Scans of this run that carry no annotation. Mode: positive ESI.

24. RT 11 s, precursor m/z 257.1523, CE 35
194.1371   3; 212.0949   100

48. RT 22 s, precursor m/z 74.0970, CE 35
51.1027   1; 54.1711   2; 55.4914   2;
74.0970   100

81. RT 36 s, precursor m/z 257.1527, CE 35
194.1183   4; 194.1374   5; 212.0649   2;
212.0948   100; 240.1425   6

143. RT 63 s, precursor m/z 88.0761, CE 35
51.9785   9; 53.9173   11; 58.0658   10;
72.0814   100

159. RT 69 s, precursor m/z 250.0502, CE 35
65.0841   39; 81.4884   43; 91.2857   48;
93.3492   39; 130.2994   47; 136.8027   53;
151.7276   46; 160.9677   100; 176.7650   49;
220.5165   45; 250.0528   95

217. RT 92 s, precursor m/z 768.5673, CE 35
57.0705   5; 86.0969   2; 184.0732   31;
263.0460   14; 319.1089   60; 375.1713   100;
431.2339   3

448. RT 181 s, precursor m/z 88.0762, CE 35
51.2516   10; 71.3143   13; 72.0813   100;
80.7298   12

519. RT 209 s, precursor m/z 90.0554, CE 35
56.0916   12; 65.5276   13; 71.2143   15;
72.0813   100; 90.0557   23

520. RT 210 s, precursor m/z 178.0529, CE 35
51.3112   40; 51.5975   52; 62.5077   48;
69.2017   55; 69.6823   45; 72.0534   50;
91.2862   100; 120.0813   68; 124.7632   56;
125.4687   56; 163.0871   76

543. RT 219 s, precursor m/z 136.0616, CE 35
119.0351   1; 136.0617   100

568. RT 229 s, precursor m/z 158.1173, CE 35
112.0759   1; 158.1174   100

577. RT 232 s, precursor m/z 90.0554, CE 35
70.0655   10; 70.9685   11; 72.0815   100;
72.8845   12

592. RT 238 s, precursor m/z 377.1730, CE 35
212.0948   100

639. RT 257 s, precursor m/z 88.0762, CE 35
55.7985   10; 59.0207   11; 60.2772   11;
72.0815   100; 72.6248   11

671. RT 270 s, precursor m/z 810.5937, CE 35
58.1565   8; 58.7202   9; 59.0112   8;
62.5543   9; 81.4436   9; 86.0971   13;
91.2843   9; 121.3666   11; 184.0731   100;
437.6047   11

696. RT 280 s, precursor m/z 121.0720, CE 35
61.0404   100

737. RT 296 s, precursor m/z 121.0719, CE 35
59.4982   9; 59.8445   10; 80.0501   14;
81.6715   11; 90.3665   13; 98.4435   11;
100.0248   78; 101.5887   10; 111.2574   13;
112.7348   11; 118.0349   100

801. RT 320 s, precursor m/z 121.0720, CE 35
57.1175   12; 57.7614   13; 80.0505   18;
100.0248   100; 112.8017   16; 118.0353   75

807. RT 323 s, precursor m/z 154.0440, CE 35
50.0767   8; 51.9750   9; 110.0603   14;
110.0717   100; 133.1250   11; 144.8473   11

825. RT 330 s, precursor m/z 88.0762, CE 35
51.7018   10; 51.7303   11; 63.2864   11;
65.3885   12; 66.8120   13; 70.8342   14;
72.0815   100; 83.0338   18

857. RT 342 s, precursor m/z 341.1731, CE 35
212.0948   100

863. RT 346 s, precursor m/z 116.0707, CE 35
70.0658   100; 116.0708   47

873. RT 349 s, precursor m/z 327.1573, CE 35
212.0948   100

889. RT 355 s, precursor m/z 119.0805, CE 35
71.0691   4; 72.0725   85; 73.0758   100;
119.0809   90

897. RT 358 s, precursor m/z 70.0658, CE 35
68.0502   2; 70.0658   100

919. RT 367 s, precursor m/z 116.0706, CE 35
70.0658   100; 116.0708   42

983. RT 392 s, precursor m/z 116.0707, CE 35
70.0658   100; 116.0708   44

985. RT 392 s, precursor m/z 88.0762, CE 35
54.2931   8; 58.3240   10; 58.8113   9;
60.4589   8; 65.1979   9; 67.2385   10;
72.0814   100; 77.0248   10; 85.2898   10

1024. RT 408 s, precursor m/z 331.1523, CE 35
212.0949   100

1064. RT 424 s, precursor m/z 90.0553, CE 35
72.0815   6; 76.2446   5; 83.8311   4;
90.0554   100

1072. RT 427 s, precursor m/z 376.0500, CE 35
126.0221   100

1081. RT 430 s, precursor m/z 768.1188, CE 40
72.9050   7; 126.0220   100; 251.0361   61;
254.9122   8; 376.0508   8; 512.1421   8;
514.2977   9; 516.3688   8; 762.2560   10

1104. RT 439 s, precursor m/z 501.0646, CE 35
126.0220   100; 251.0368   6

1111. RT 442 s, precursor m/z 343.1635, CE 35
90.0554   4; 132.0768   32; 212.0949   100

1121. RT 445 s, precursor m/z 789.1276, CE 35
97.0289   6; 136.0617   100; 232.0830   13;
348.0702   17; 428.0357   24; 428.0878   2

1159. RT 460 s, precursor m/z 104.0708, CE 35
69.0342   19; 86.0606   26; 87.0446   100;
87.0658   2; 104.0710   7

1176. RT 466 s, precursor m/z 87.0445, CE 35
69.0341   1; 69.0534   2; 70.0375   30;
87.0445   100

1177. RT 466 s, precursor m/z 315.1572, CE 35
86.0968   3; 184.0732   57; 212.0947   100

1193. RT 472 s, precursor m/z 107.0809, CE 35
61.0485   6; 72.0442   17; 89.0706   26;
90.0546   100; 90.0770   2; 107.0809   8

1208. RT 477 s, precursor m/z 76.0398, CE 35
51.7084   3; 52.5523   3; 54.1353   3;
55.7897   3; 60.4533   3; 76.0399   100

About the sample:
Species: Mus musculus
Acquired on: Thermo Q Exactive Orbitrap
Preparation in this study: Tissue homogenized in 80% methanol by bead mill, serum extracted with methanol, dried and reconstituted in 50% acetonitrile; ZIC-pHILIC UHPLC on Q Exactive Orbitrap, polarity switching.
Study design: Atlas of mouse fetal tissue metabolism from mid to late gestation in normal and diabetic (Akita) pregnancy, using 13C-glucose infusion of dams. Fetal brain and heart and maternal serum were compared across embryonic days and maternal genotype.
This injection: health: normal pregnancy (euglycemic); genotype: wild type dam; material: fetal brain; treatment: 13C-glucose infusion of dam for 3 hours; time: embryonic day 15
Title: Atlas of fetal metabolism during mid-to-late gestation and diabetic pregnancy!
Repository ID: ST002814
